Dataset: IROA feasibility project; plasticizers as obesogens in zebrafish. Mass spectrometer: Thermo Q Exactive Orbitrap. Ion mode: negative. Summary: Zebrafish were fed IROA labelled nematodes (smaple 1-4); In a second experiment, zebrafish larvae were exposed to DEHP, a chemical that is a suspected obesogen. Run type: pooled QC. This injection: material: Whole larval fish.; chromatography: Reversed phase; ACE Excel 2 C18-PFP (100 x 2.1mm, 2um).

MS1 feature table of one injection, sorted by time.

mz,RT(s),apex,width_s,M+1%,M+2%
283.028,537,1.6e5,2,14,-
615.105,537,1.1e5,2,26,9
171.103,537,2.7e5,2,10,-
211.061,537,2.3e5,2,10,-
150.056,537,7.2e4,2,-,-
233.043,537,2.5e5,2,11,-
287.612,537,1.5e5,2,32,-
262.034,537,9.9e4,2,12,-
216.027,537,6.6e4,2,15,-
257.012,538,2.1e5,2,12,-
201.023,538,7.5e4,3,5,-
199.097,538,1.9e5,5,-,-
207.064,538,1.5e5,2,8,-
371.106,538,1.0e5,2,24,-
141.092,538,9.5e4,2,-,-
189.113,539,1.8e5,2,10,-
248.960,539,9.6e4,24,7,-
267.121,539,6.9e4,2,12,-
159.102,540,1.1e5,3,9,-
229.107,540,2.1e5,2,13,-
231.124,540,9.1e4,2,12,-
259.064,541,1.3e5,2,26,-
226.066,541,3.1e5,2,24,-
200.130,541,8.0e4,2,10,-
325.143,542,2.1e5,2,16,32
361.224,542,2.1e5,4,22,-
419.123,542,1.5e5,2,19,-
347.123,542,1.3e5,2,14,31
171.067,542,1.2e5,3,9,-
425.140,542,1.1e5,2,19,-
601.321,542,6.6e4,2,28,-
269.139,542,1.6e5,2,21,-
273.134,542,8.5e4,2,14,-
112.999,542,7.2e4,37,-,-
141.092,542,1.7e5,2,8,-
264.124,542,1.5e5,2,14,-
207.064,542,1.4e5,3,9,-
405.178,542,9.5e4,2,26,-
211.007,542,8.0e4,2,8,-
203.129,543,7.8e4,2,-,-
159.102,543,2.4e5,3,9,-
195.066,543,8.4e4,3,12,-
232.994,544,5.2e5,2,10,9
317.115,544,3.1e5,4,17,2
239.090,544,1.3e5,2,11,-
157.087,544,1.3e5,4,8,-
345.154,544,5.3e5,2,20,3
283.028,544,9.1e4,2,12,-
279.033,545,1.0e5,2,17,-
258.054,545,3.2e5,3,26,-
89.024,545,1.4e5,9,-,-
449.132,545,1.1e5,2,25,11
289.041,545,9.5e4,2,21,-
243.124,545,7.4e4,3,15,-
294.005,545,8.9e4,2,10,-
248.990,545,6.5e4,2,-,-
288.619,546,1.3e5,2,29,-
273.122,546,9.5e4,2,22,-
269.151,547,2.6e5,3,16,5
299.112,547,4.6e5,2,14,2
287.151,547,1.2e5,2,14,-
485.166,547,9.8e4,2,23,7
361.081,547,7.7e4,2,21,-
229.107,547,4.1e5,2,14,-
119.050,547,1.8e5,2,9,-
113.989,547,8.9e4,47,-,-
266.995,547,1.7e5,2,10,-
541.265,548,6.5e4,2,26,-
289.166,548,4.3e5,2,17,2
329.054,548,1.4e5,2,17,-
245.103,548,1.3e5,2,12,-
335.072,548,6.9e4,2,16,-
383.152,548,1.5e5,2,22,5
345.154,549,1.7e5,2,17,-
112.999,549,7.1e4,10,-,-
231.077,549,1.6e5,2,14,-
411.129,550,2.2e5,4,21,-
102.956,550,1.7e5,25,-,-
242.113,550,1.0e5,2,-,-
174.056,550,6.5e4,2,-,-
211.018,550,2.8e5,2,9,7
164.035,551,2.4e5,2,11,-
259.028,551,1.6e5,2,-,-
203.129,551,1.5e5,2,-,-
89.024,551,1.3e5,7,-,-
273.044,551,9.0e4,2,-,-
389.092,551,2.5e5,2,21,-
225.572,551,1.6e5,3,-,-
201.023,551,9.0e4,2,-,-
541.265,551,1.7e5,2,35,-
387.185,551,4.9e5,2,25,6
429.069,551,9.4e4,2,-,-
226.068,551,7.0e4,3,-,-
289.083,551,5.0e5,2,11,28
367.097,551,3.3e5,2,18,-
189.113,551,2.0e5,3,-,-
547.207,551,1.7e5,2,38,-
127.040,551,1.3e5,2,-,-
248.111,551,1.2e5,2,-,-
329.099,551,1.2e5,2,-,-
275.130,551,7.9e4,2,-,-
363.014,551,7.5e4,1,-,-
733.331,551,7.2e4,1,-,-
739.348,551,6.5e4,1,-,-
361.081,552,5.3e5,2,14,-
71.049,552,2.1e5,2,-,-
553.224,552,2.0e5,2,28,-
272.071,552,1.1e5,2,-,-
277.129,552,1.0e5,2,-,-
316.099,552,1.0e5,2,-,-
365.133,552,6.8e4,2,31,-
101.060,552,6.6e4,2,-,-
81.034,552,1.1e5,2,-,-
245.092,552,5.0e5,2,17,-
256.129,552,2.4e5,2,-,-
231.487,552,2.0e5,1,-,-
230.754,552,1.8e5,2,-,-
153.092,552,2.3e5,2,13,-
92.007,552,9.6e4,30,-,-
112.040,552,9.2e4,2,-,-
441.209,552,4.2e5,1,24,-
245.139,552,2.8e5,2,14,-
457.174,552,1.5e5,1,-,-
160.842,552,1.0e5,1,-,-
162.839,552,9.5e4,1,-,-
162.982,552,6.5e4,1,-,-
271.050,553,4.4e5,1,-,-
211.098,553,2.0e5,2,-,-
277.066,553,1.8e5,1,-,-
247.052,553,9.1e4,1,-,-
245.055,553,2.4e5,1,-,-
185.118,553,8.6e4,1,-,-
211.084,553,8.2e4,1,-,-
645.217,553,1.1e5,1,-,-
600.285,553,6.8e4,1,-,-
173.118,553,4.5e5,2,-,-
420.171,553,3.6e5,3,-,-
441.148,553,3.5e5,4,-,-
349.201,553,1.8e5,2,-,-
239.086,553,1.5e5,1,-,-
71.012,553,1.2e5,1,-,-
243.123,554,2.8e5,2,-,-
169.087,554,3.2e5,2,-,-
143.108,554,1.8e5,2,-,-
429.121,554,1.5e5,3,-,-
231.087,554,2.2e5,2,-,-
165.019,554,1.2e5,2,-,-
435.132,555,4.6e5,4,-,-
399.189,555,3.3e5,2,-,-
436.135,555,2.4e5,2,-,-
303.109,555,2.9e5,2,-,-
121.065,555,1.3e5,1,-,-
287.610,556,2.6e5,2,-,-
245.056,556,2.5e5,1,-,-
275.104,556,1.7e5,2,-,-
242.997,556,3.5e5,2,-,-
186.836,556,1.4e5,1,-,-
232.101,556,1.0e5,1,-,-
350.151,556,8.2e4,1,-,-
307.056,556,7.8e4,2,-,-
112.999,556,9.0e4,16,-,-
92.007,556,8.9e4,2,-,-
160.842,556,6.5e4,2,-,-
211.098,556,5.0e5,2,13,-
277.066,556,2.7e5,2,13,-
339.036,556,9.2e4,1,-,-
159.103,556,6.8e4,2,-,-
267.039,556,6.6e4,1,-,-
413.166,557,8.9e4,1,-,-
241.106,557,1.2e5,2,-,-
109.041,557,8.2e4,23,-,-
87.008,557,7.7e4,129,-,-
303.076,557,6.7e4,2,-,-
145.087,557,3.3e5,4,9,-
171.103,558,5.0e5,2,10,-
287.151,558,1.4e5,2,16,-
295.064,558,1.4e5,2,16,-
245.012,558,4.8e5,2,11,4
231.124,558,3.3e5,3,13,-
514.286,558,8.4e4,2,30,7
233.043,559,1.6e5,2,10,-
227.002,559,1.3e5,3,10,-
121.066,559,8.3e4,2,10,-
431.229,559,7.2e4,2,21,-
280.976,559,6.8e4,2,17,-
229.017,560,1.3e5,2,12,6
445.209,560,8.2e4,2,25,-
259.119,560,1.8e5,3,14,-
288.620,560,1.3e5,2,29,-
287.611,560,9.9e4,2,26,-
200.129,561,6.7e4,2,-,-
327.143,561,8.6e4,2,17,-
229.107,561,1.4e5,3,11,-
281.101,562,1.9e5,2,15,-
317.115,562,2.8e5,2,18,4
269.139,562,1.6e5,2,13,-
253.108,562,7.2e4,2,17,-
242.997,562,4.4e5,2,10,4
273.123,562,1.3e5,2,18,-
231.160,562,1.1e5,2,13,-
